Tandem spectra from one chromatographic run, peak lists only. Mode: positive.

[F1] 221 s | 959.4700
86.1003;88  143.1207;52  171.1104;49  183.1495;361  184.1517;62  186.0756;44  189.1236;91  189.1660;36  211.1451;328  212.1483;37  241.0936;52  259.0781;36  284.1597;42  286.0909;37  286.1757;999  287.1786;208  311.2129;53  385.2465;77  401.2462;46  532.4742;36  593.8467;55  672.8134;58  858.4053;104  858.8954;60  860.9171;37  887.8997;46  930.4312;44  930.9103;40

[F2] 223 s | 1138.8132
131.0338;59  189.1202;131  211.1445;268  216.1387;58  233.1671;86  261.1644;59  284.1497;58  286.1748;999  287.1794;273  295.1374;54  330.1340;59  414.2568;64  688.4023;56  717.0351;66  779.8210;55  814.2994;55  822.4483;55  855.2983;59  869.4247;63  931.4324;80  951.3148;72  971.2089;54  1005.0124;57  1022.7984;66  1041.9014;64  1068.4722;55  1136.1113;59  1137.2976;56

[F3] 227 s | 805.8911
86.0979;239  183.1523;303  186.1626;136  189.1188;162  199.1467;293  211.1457;382  226.1204;150  234.1749;135  270.1397;192  286.1759;999  287.1812;243  305.6694;139  315.1249;135  323.6829;142  477.1979;142  486.2026;136  495.7605;144  545.8507;139  556.2283;170  565.9089;139  573.3336;144  595.7574;148  643.9469;135  658.2691;144  667.2775;170  673.3143;140  692.7802;140  758.3007;146

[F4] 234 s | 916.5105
115.0849;154  136.0784;148  138.0605;117  183.1510;112  198.1260;90  199.1777;123  211.1413;110  226.1183;468  227.1183;110  248.1227;181  257.1272;94  293.1160;96  327.1705;105  328.1520;171  330.9330;82  339.1681;96  345.1766;999  346.1725;166  347.1747;98  389.1094;124  418.2247;83  436.2571;102  490.1423;83  555.3114;184  696.3993;82  698.3782;157  780.4250;135  781.4252;98

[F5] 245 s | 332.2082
82.0640;102  95.0885;104  96.1177;132  105.0314;175  105.0754;107  107.0852;112  118.0890;116  123.0474;115  123.1153;98  124.1123;999  125.1155;88  140.1425;83  142.0724;104  144.0482;120  144.9562;91  155.0313;82  173.0514;148  187.0724;99  191.0637;90  228.1278;127  247.0785;83  250.9461;98  256.1553;153  258.9794;105  261.0083;101  271.0162;85  286.9044;83  316.8425;101

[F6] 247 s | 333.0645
101.0915;106  108.0401;108  109.1051;104  116.0711;132  118.0843;90  124.1131;212  131.0658;134  145.1070;94  150.1401;100  154.0626;96  156.0092;106  156.0789;210  157.0750;102  177.0637;98  184.0721;110  186.0895;108  191.0410;102  196.9045;102  199.1171;126  215.0852;106  225.0219;106  231.0191;116  237.0309;104  250.0212;100  254.0828;102  279.0399;110  293.0175;108  333.0623;999

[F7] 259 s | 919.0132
86.1002;267  101.0725;264  130.0640;341  136.0752;374  183.1520;394  197.1352;321  199.1842;388  200.1056;481  205.1184;324  211.1434;334  212.1015;378  225.1172;241  230.1113;999  237.0552;247  280.1607;361  298.1826;344  313.1875;494  322.1749;304  365.2090;338  374.2016;244  409.2425;491  413.7295;254  414.2372;247  615.3654;254  741.3720;328  810.4697;294  813.4492;344  857.4394;254

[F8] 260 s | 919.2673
136.0807;581  169.0968;999  198.1280;799  211.1270;618  212.1536;636  216.1429;536  248.9660;572  249.1030;581  251.1444;581  274.0943;536  282.1964;536  313.1886;726  339.2511;554  340.1752;681  365.0974;645  382.2543;554  393.2177;608  425.2500;808  453.2456;699  457.1431;572  490.7585;563  560.8040;599  650.4756;636  708.0099;554  720.3822;581  872.8047;563  903.9025;563  906.9890;599

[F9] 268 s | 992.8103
101.0743;273  118.0863;266  136.0761;496  169.1346;999  183.1480;600  197.1297;559  205.1190;319  211.1459;331  230.1133;379  280.1654;506  282.1813;490  298.1740;558  315.1968;258  365.2046;382  408.2261;309  424.2572;400  426.2350;726  514.2811;260  572.3256;349  572.8329;428  603.3423;253  608.3718;266  622.3864;288  716.4257;293  729.4001;661  735.4653;268  740.3703;266  862.4783;304

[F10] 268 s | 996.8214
136.0764;371  169.1339;654  183.1502;529  197.1282;999  205.1196;561  211.1444;423  230.1136;299  280.1654;608  282.1823;577  325.1881;497  334.1834;322  396.2261;285  424.2489;360  426.2327;506  427.2356;341  448.2268;489  495.2945;427  509.3104;449  572.3292;471  572.8351;249  603.8425;319  608.3758;279  716.9256;415  721.4556;404  729.4016;305  834.5429;314  862.4716;479  933.5095;298

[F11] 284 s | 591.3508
74.9105;23  105.0693;126  115.0880;32  117.0713;74  118.0735;22  137.0146;25  155.0845;31  178.0752;39  179.1166;27  191.0891;43  195.0679;27  198.9657;22  218.1100;26  228.9684;27  233.1323;306  234.1354;89  246.9809;23  266.2303;28  268.9780;23  278.1275;24  278.1911;999  279.1935;191  324.9934;23  337.3428;23  342.9409;23  409.0788;23  470.4827;27  556.2944;29

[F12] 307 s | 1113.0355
84.0439;192  110.0721;188  115.0847;176  129.1023;274  136.0771;233  169.0970;173  169.1312;185  183.1489;610  198.1239;355  205.1209;194  211.1449;474  226.1190;999  240.0979;261  244.0935;170  249.1635;168  268.1655;231  286.1444;203  309.1563;175  318.1439;185  340.1603;190  363.1618;205  410.2406;273  436.2534;334  453.2458;188  473.2394;189  480.3187;171  566.3302;169  572.3277;165

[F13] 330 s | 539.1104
101.0715;111  103.0536;96  104.1097;96  140.0655;98  146.9494;98  177.0818;89  184.0743;280  185.0781;227  222.9810;113  261.1174;96  281.1223;96  329.1996;98  340.1121;86  376.1693;102  379.9881;101  390.0589;89  392.8947;114  422.0866;90  444.9010;90  452.9810;90  454.0883;92  463.0829;92  480.0968;254  481.0985;110  482.0916;144  529.1226;95  537.0961;203  539.1104;999

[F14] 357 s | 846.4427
107.0854;26  119.0864;999  120.0893;103  129.0555;60  135.0812;397  136.0842;37  147.0656;86  281.1392;246  282.1432;36  295.1169;23  415.2121;633  416.2153;172  417.2166;34  432.2386;35  437.1935;392

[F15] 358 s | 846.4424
82.0369;41  99.0394;49  111.0438;44  119.0858;999  120.0896;67  121.0928;43  131.0734;49  133.0617;63  135.0811;545  136.0847;61  137.0851;47  147.0659;178  151.0036;42  214.0777;41  281.1407;374  283.1456;44  286.1171;43  295.1165;65  366.6651;43  415.2108;635  416.2095;157  417.2140;64  435.2917;41  437.1935;803  438.1988;45  590.3217;41  627.4387;44  638.8025;46

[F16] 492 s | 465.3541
121.0643;99  132.9894;73  135.0046;79  149.1358;105  152.0974;82  154.9273;88  158.9640;80  166.1358;108  171.1385;124  172.0966;107  172.1489;75  201.1277;85  224.9712;80  238.9813;77  239.1134;88  240.0919;82  245.9112;80  262.8677;77  271.1045;97  297.8382;72  316.1033;76  334.1266;76  353.2245;259  384.8121;72  399.8361;99  431.2053;80  463.3928;83  465.3546;999

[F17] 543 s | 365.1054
87.0426;63  97.0652;124  109.0989;91  119.0844;73  151.1454;98  158.0781;104  179.1113;111  184.0748;64  184.8959;229  193.0990;79  203.2618;82  222.1863;77  226.0938;86  236.8689;73  244.1346;93  248.9851;84  253.0889;100  260.8703;104  266.0520;81  303.1968;79  305.0807;93  321.8191;97  322.8005;77  324.3273;61  347.1019;93  347.1466;63  363.3146;107  365.1053;999

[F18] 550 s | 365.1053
82.9433;89  111.1159;74  116.9530;61  124.9966;71  139.1192;151  150.9280;82  158.9616;66  162.9962;74  163.1162;71  165.0897;89  165.1382;107  184.8880;147  203.0553;85  204.0363;82  218.8647;81  226.9495;63  229.1589;65  229.8455;62  233.1087;99  236.2452;89  248.2517;81  263.2387;65  281.1392;105  296.1052;63  321.1064;72  363.2438;63  363.2855;62  365.1058;999

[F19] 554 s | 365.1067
90.9773;101  116.9726;101  145.0620;87  149.0295;92  161.0213;89  162.9998;102  177.1670;104  184.8941;140  193.0822;119  196.1555;115  199.1205;81  203.0830;82  203.1150;84  207.1464;86  219.1690;84  226.9500;104  231.1468;96  233.2307;105  237.1174;81  241.1195;82  262.1954;87  265.2654;78  269.1125;84  280.0211;78  319.2268;84  363.0931;79  363.1787;116  365.1052;999

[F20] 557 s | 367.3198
92.0613;155  93.0730;93  95.0879;120  105.0330;99  131.0913;105  146.0525;95  151.1508;149  158.0836;82  159.0849;174  161.1333;105  170.1083;103  172.0635;120  174.0929;82  177.0931;86  180.1003;106  184.0696;112  184.8891;177  189.9799;101  201.0270;95  206.0009;88  253.1245;86  255.1336;95  274.1481;97  280.1610;82  324.3259;190  327.2251;103  365.1032;999  365.1815;88

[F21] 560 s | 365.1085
90.9775;91  95.0881;94  107.9646;89  109.0995;63  126.0519;83  135.9704;74  149.0178;63  152.0861;63  158.9675;63  161.0157;80  184.0813;63  184.8876;107  185.0415;76  194.1456;93  199.0313;62  203.0562;74  225.0770;83  231.1716;118  253.1378;69  253.1662;69  271.2453;63  305.0761;112  305.1157;66  306.0887;82  321.1188;91  327.2336;74  363.2851;84  365.1073;999

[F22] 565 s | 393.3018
129.0720;65  137.1346;88  143.0754;73  148.9310;83  149.0250;999  150.0287;210  158.0826;100  158.9731;73  168.9756;69  172.1013;75  182.8944;91  184.8904;146  187.1503;72  191.0318;99  204.9164;73  209.0834;76  226.1646;71  237.1250;65  253.1086;95  254.0978;72  281.1817;93  290.3213;81  307.0120;77  323.2643;75  329.1992;68  378.3893;75  391.2823;81  393.2994;330

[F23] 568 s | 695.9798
57.9046;416  64.0211;387  87.0434;910  88.0462;363  97.0643;357  99.0851;505  107.9693;375  115.0637;452  115.0786;357  116.0831;482  157.1207;648  196.0569;369  203.1314;874  226.9557;589  240.0885;357  255.1632;595  270.3030;387  296.0707;404  319.2149;357  355.1666;357  364.9735;387  365.1064;577  392.2966;363  399.2367;422  401.3446;375  417.2519;613  533.3381;600  675.4588;999

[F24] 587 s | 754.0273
87.0454;999  97.0669;268  101.0954;239  117.0990;306  157.1301;250  184.0809;276  193.0914;347  200.1277;455  203.1355;481  208.8943;235  212.0882;246  229.1479;250  235.2148;253  243.9434;358  253.0713;272  261.1777;406  355.2964;250  399.2436;250  406.7617;253  406.8178;242  466.9838;261  476.3059;324  515.3397;280  584.7096;272  591.3749;261  649.4173;242  733.4909;302  752.5021;239

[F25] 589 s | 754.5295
87.0479;832  100.0825;419  117.0945;515  157.1261;407  159.1449;550  163.0022;401  200.1233;389  203.1338;999  205.1100;586  206.1379;485  226.9522;658  231.1683;401  233.1786;808  234.1731;520  261.1714;497  310.8929;395  314.1963;389  319.2182;508  342.7688;437  347.1119;395  359.2106;425  365.1111;455  402.3713;413  429.2834;383  475.2940;652  476.3072;443  533.3500;461  707.4800;455

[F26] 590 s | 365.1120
79.1050;74  87.0459;106  93.9489;72  95.0853;115  97.0707;77  105.0344;78  109.1027;90  140.8761;93  148.9807;78  149.0365;89  157.1001;81  158.9668;95  161.0664;70  182.9684;77  184.8928;144  202.0173;83  231.0654;69  237.1146;78  245.0714;75  274.2604;86  295.1257;107  305.1052;81  317.2089;75  318.2187;95  327.2246;78  329.3351;69  347.1006;120  365.1128;999

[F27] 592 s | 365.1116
90.9759;145  96.0841;112  143.1286;72  158.9615;75  159.0969;75  162.9977;85  172.0552;68  174.0819;97  184.8932;140  185.8948;87  188.2136;71  195.1098;93  198.9968;71  203.1124;83  208.1344;83  212.1484;80  233.8990;80  237.1173;68  241.0855;90  243.1021;101  281.0435;93  281.1935;79  301.1938;76  305.0874;72  317.2651;68  327.2422;76  360.4222;74  365.1107;999

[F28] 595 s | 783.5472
87.0467;999  101.1049;397  107.0092;494  117.0931;358  145.0872;601  155.1101;346  175.1315;601  184.0746;556  200.1251;386  203.1323;726  204.1298;647  233.1790;585  235.1635;363  252.8899;375  257.9571;386  259.1685;363  261.1746;358  341.2029;363  447.7419;340  457.2853;437  475.2917;505  521.4760;386  532.7714;392  733.5127;380  734.0189;352  763.0228;482  765.5121;596  765.5710;363

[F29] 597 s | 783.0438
87.0456;999  88.0481;482  90.9801;290  101.0989;290  107.9695;274  117.0951;681  145.0924;396  175.1368;427  184.8935;345  203.1306;850  213.1160;447  226.9590;282  229.1464;294  233.1796;564  252.8803;278  258.1652;294  261.1723;466  262.1774;360  341.1946;329  342.7734;270  365.1143;408  377.2600;325  399.2441;360  417.2480;325  475.2984;310  647.4209;290  650.4237;290  736.5680;278

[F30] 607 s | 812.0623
54.9037;246  87.0453;999  117.0906;369  133.0815;271  160.1476;239  172.0978;246  175.1308;619  200.1252;637  203.1307;908  204.1302;246  229.1481;286  243.9424;300  258.1690;304  261.1711;489  283.1207;261  319.2086;431  341.1944;467  343.2227;235  359.2033;438  399.2421;362  417.2495;282  475.2910;456  531.3093;235  592.3700;311  650.4106;243  706.4354;322  791.5361;463  809.5167;290

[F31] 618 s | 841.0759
87.0442;999  117.0911;345  131.0724;309  157.1209;300  159.1341;877  175.1357;513  193.1342;300  200.1234;509  203.1300;672  204.1293;363  216.1646;309  226.9561;500  229.1425;572  233.1767;818  258.1667;331  271.9751;300  316.6965;309  472.3502;418  475.2926;445  564.2917;309  591.3748;436  649.4079;345  708.4651;363  806.5343;304  820.5385;400  823.5100;340  837.4940;427  839.5499;359

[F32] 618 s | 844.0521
68.9616;104  87.0442;306  101.0953;100  139.0741;112  145.0879;93  163.0014;94  171.0990;104  200.1190;148  202.9836;109  206.8906;106  226.9497;152  229.1400;112  258.1636;103  261.1663;204  319.2072;127  341.2027;119  369.2302;110  417.2470;155  487.3224;135  604.3994;126  647.4122;109  649.4115;143  661.0212;107  765.4941;110  821.0609;140  821.5653;114  841.0772;164  844.0565;999

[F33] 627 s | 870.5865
87.0440;984  99.0778;338  115.0759;318  117.0934;611  145.0676;323  157.1163;313  162.9989;641  177.0162;343  200.1220;403  203.1272;770  226.9453;999  230.1439;383  233.1770;527  255.1517;428  258.1515;591  261.1693;318  287.6841;338  359.2013;393  417.2357;373  453.2910;363  475.2990;403  543.3022;378  547.2617;353  603.4117;358  631.3969;408  649.4088;477  849.5605;353  867.5486;408

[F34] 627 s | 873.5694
87.0439;179  101.1003;138  117.0926;223  145.0878;277  158.1211;161  161.0768;123  177.0056;130  200.1190;380  203.1243;165  226.9517;315  227.9568;147  239.0613;141  258.1611;179  283.9690;132  299.0090;141  301.1646;174  356.9323;141  365.0978;138  404.2114;147  413.2575;132  429.2802;121  516.3049;179  534.3209;138  550.8622;123  823.5142;168  825.5146;179  871.0745;170  873.5681;999

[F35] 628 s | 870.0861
87.0437;999  97.0638;130  99.0816;121  115.0735;132  117.0874;203  145.0858;140  175.1335;328  189.0297;121  200.1186;351  203.1256;597  204.7950;115  215.1405;130  226.9470;188  229.1456;127  255.1588;203  258.1639;232  261.1651;194  287.7023;125  319.2051;196  359.1946;142  398.9567;140  473.4126;117  533.3214;220  591.3741;180  765.4849;176  766.4934;119  821.5944;127  850.5652;230

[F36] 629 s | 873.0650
87.0441;145  145.0866;111  158.9593;138  171.0945;111  200.1172;183  203.1253;121  206.1427;95  226.9565;104  229.1447;151  240.0794;81  261.1627;125  341.1887;99  388.9591;85  417.2398;115  430.3015;97  457.2858;101  463.1493;79  469.2008;101  475.2756;154  488.9043;79  499.9541;100  516.3132;93  517.4069;81  536.9493;83  591.3597;82  707.4423;107  870.5794;100  873.0632;999

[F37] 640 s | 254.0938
86.0564;133  87.0423;999  88.0453;94  101.0549;96  101.0748;64  111.1191;98  112.0714;184  113.0755;91  120.0810;93  121.0982;109  129.0582;54  150.0873;70  153.1246;69  158.0762;72  172.0929;680  173.0920;67  184.0752;90  186.1081;125  194.0754;69  196.1022;93  210.2212;102  212.2352;54  213.1102;69  238.0845;83  252.2919;59

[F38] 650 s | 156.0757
77.0370;75  78.0347;113  103.0508;66  104.0430;63  115.0506;63  116.9271;50  128.0571;130  129.0637;68  142.0600;67  154.0593;51  156.0766;999

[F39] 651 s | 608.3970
161.0145;14  162.9956;12  164.9938;13  200.9475;12  216.9906;13  223.1891;11  226.9393;12  234.9240;12  243.9326;17  262.9962;14  280.8683;12  290.9342;12  299.1696;12  331.2133;14  333.1914;18  357.0619;12  383.1263;13  403.0307;12  404.9604;11  456.9812;12  493.5268;11  494.7905;13  507.9650;11  515.2847;11  518.4572;13  583.9075;12  606.4103;19  608.3970;999

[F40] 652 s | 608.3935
81.0677;29  107.0855;27  107.9615;27  132.1023;41  134.9943;27  148.9734;43  158.9574;31  159.0375;28  175.1092;26  195.1734;28  200.9485;38  245.0880;25  246.9743;32  254.0878;33  256.9443;31  268.0123;27  283.2743;26  301.2004;24  320.8576;40  327.2016;26  505.2832;32  523.3339;25  527.3781;24  539.4981;25  588.3665;37  605.4739;23  606.3685;33  608.3951;999

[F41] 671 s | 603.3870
82.0704;115  101.0542;107  193.0444;111  194.1147;113  201.0864;105  206.8459;139  221.1267;116  229.2007;89  257.1964;113  270.2660;103  279.1744;81  293.2570;96  326.1956;87  326.3248;96  332.1316;89  458.3864;135  515.2636;92  535.4025;999  536.4115;148  537.4115;142  541.4561;94  546.5142;100  559.2645;102  568.3312;96  584.0478;83  600.8312;89  601.2844;118  601.3929;92

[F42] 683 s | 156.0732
49.9689;85  78.0310;112  86.0542;92  95.0418;87  99.0738;96  104.0471;107  127.0463;57  128.0296;75  128.0580;187  129.0607;68  130.1117;75  131.0680;78  154.0587;147  154.1335;71  156.0723;999

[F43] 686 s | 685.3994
90.9760;15  117.0844;12  123.0343;11  134.0845;9  216.9144;16  243.9311;13  245.0979;10  274.9923;12  282.0048;10  296.8321;10  345.1826;10  387.2289;9  480.8929;10  496.2414;15  524.2685;10  549.3389;10  552.2966;10  555.0093;11  595.5082;11  609.3692;21  620.4099;10  625.9824;9  626.3754;11  659.5275;11  665.4161;12  665.4290;11  671.2642;10  685.4001;999

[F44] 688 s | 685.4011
553.3042;8  609.3708;7  685.4005;999

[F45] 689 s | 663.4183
117.0845;40  158.9548;56  185.1050;41  186.1151;40  226.9406;58  307.0881;76  330.0994;41  383.1205;128  439.1784;301  440.1885;145  441.1868;84  444.2914;40  478.3554;40  481.7874;38  495.2415;999  496.2431;296  496.2979;42  497.2450;71  498.2434;41  551.3008;612  552.3066;297  552.4046;41  553.3063;39  607.3594;268  608.3630;120  609.3751;46  661.4356;58  663.4149;69

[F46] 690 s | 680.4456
87.0393;35  107.9648;30  123.0347;29  158.9586;31  200.1069;32  251.0375;29  306.8894;29  383.1219;58  439.1797;321  440.1870;97  441.2421;31  495.2415;999  495.3140;30  496.2415;312  497.2526;82  551.3012;899  552.3036;457  553.3039;151  607.3618;748  608.3623;409  609.3679;106  610.3679;33  663.4183;501  664.4214;243  665.4274;60  677.3708;61  678.3903;32  678.4214;50

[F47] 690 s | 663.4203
89.0545;69  196.0616;92  226.9406;124  293.2377;66  313.1999;72  322.9630;76  323.1451;66  324.9701;67  327.0560;100  383.1202;218  384.1329;74  427.0252;82  439.1841;342  439.8162;71  440.1888;210  441.0176;69  485.1581;76  495.2395;999  496.2429;440  497.2414;75  517.3477;74  551.2985;776  552.3039;239  556.9889;70  607.3649;175  608.3709;104  661.4164;117  663.4185;180

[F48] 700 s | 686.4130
87.0385;262  157.1100;213  183.2015;227  200.1097;223  203.1172;308  207.0131;220  229.1270;266  233.1705;234  237.1362;216  243.9306;329  245.0713;266  258.1445;237  323.1533;223  325.1359;213  341.1786;259  345.2182;312  351.2049;213  351.7117;227  363.9960;269  385.2232;531  394.2329;407  418.2399;237  509.1488;237  511.3085;213  539.3157;259  559.0237;223  581.8440;234  686.4052;999

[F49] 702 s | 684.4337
107.9629;510  160.1188;429  174.0576;396  183.2039;422  186.1103;375  203.1177;999  215.1418;382  216.9533;402  226.9383;456  237.1602;375  254.1750;442  281.0921;396  311.1738;389  406.2175;375  417.2233;382  417.2567;382  422.2315;429  472.3070;389  473.1627;409  481.2872;496  482.7885;382  510.3192;382  510.7863;396  539.3195;409  596.3644;396  621.4625;396  625.3834;369  655.3967;422

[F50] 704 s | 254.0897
86.0591;132  87.0416;999  88.0437;94  100.0784;84  101.0577;213  112.0708;149  114.1212;80  126.0993;75  141.0800;50  145.0864;63  146.0817;105  158.0788;54  163.0685;71  172.0897;538  173.0896;104  174.0926;64  179.1275;46  184.0695;62  185.0823;80  185.8809;45  186.1271;57  194.0740;59  195.0761;48  197.1025;63  208.1021;47  211.2105;53  212.2448;103  252.2185;66

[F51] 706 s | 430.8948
90.9751;115  122.1373;202  129.9857;135  146.9934;113  156.0730;113  158.9575;819  161.0119;270  162.9881;166  177.1215;129  184.8783;175  192.9024;115  203.0451;131  224.9194;142  226.9413;250  239.0782;126  252.7613;120  254.0935;193  293.0621;122  312.2874;133  321.1880;133  354.2257;120  365.0863;999  375.1509;168  387.3140;126  421.1490;155  428.2968;135  429.2641;456  429.3347;157

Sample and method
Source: Homo sapiens
MS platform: maXis
Run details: method: RPLC positive mode, maXis impact HD; material: breast milk
Dataset: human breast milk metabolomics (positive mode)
